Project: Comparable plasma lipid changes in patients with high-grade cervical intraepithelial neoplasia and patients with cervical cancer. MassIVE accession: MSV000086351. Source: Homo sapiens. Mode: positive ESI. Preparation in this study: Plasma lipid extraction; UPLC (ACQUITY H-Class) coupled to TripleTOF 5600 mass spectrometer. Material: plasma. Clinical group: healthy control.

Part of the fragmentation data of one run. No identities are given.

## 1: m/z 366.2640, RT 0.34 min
peakList = [(88.113, 100), (88.116, 65), (223.075, 8), (279.089, 8), (324.202, 8), (349.198, 11), (349.296, 8), (349.309, 8), (366.265, 73)]

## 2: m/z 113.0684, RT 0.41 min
peakList = [(56.050, 50), (57.072, 50), (69.032, 50), (84.082, 50), (84.096, 50), (84.924, 50), (84.998, 50), (113.069, 100)]

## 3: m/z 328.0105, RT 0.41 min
peakList = [(174.997, 58), (175.996, 38), (252.001, 58), (279.229, 38), (311.235, 58), (328.011, 100)]

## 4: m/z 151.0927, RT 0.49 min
peakList = [(89.056, 21), (89.059, 26), (89.061, 15), (89.065, 15), (109.043, 10), (122.979, 15), (123.034, 15), (133.084, 10), (151.091, 51), (151.096, 100)]

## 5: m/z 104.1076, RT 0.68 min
peakList = [(58.066, 3), (60.053, 3), (60.079, 3), (60.087, 9), (61.050, 3), (62.032, 3), (62.054, 3), (72.054, 3), (104.104, 57), (104.109, 100)]

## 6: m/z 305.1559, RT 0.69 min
peakList = [(70.047, 2), (89.118, 2), (200.168, 2), (204.045, 2), (219.123, 5), (247.152, 5), (288.222, 5), (305.151, 45), (305.156, 100)]

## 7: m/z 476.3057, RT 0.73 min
peakList = [(133.091, 5), (303.185, 5), (310.172, 5), (311.966, 5), (314.958, 5), (368.887, 5), (459.276, 11), (459.294, 11), (476.303, 61), (476.312, 100)]

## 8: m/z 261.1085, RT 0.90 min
peakList = [(57.081, 2), (200.971, 4), (201.984, 4), (261.108, 100)]

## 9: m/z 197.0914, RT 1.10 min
peakList = [(113.030, 38), (113.033, 38), (152.925, 100), (155.078, 38), (155.084, 38), (155.087, 38), (197.094, 24)]

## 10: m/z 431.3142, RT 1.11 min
peakList = [(125.093, 2), (395.289, 9), (395.300, 9), (413.288, 7), (413.311, 12), (431.309, 62), (431.314, 100)]

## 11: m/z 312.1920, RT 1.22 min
peakList = [(163.145, 39), (165.126, 39), (175.150, 39), (245.227, 80), (263.230, 61), (263.235, 80), (295.251, 61), (295.256, 100), (295.266, 80), (312.190, 80)]

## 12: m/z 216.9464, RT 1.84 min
peakList = [(97.992, 11), (98.972, 17), (111.115, 11), (129.126, 11), (158.004, 33), (158.011, 100), (158.014, 50), (199.168, 11), (199.188, 11), (216.943, 11)]
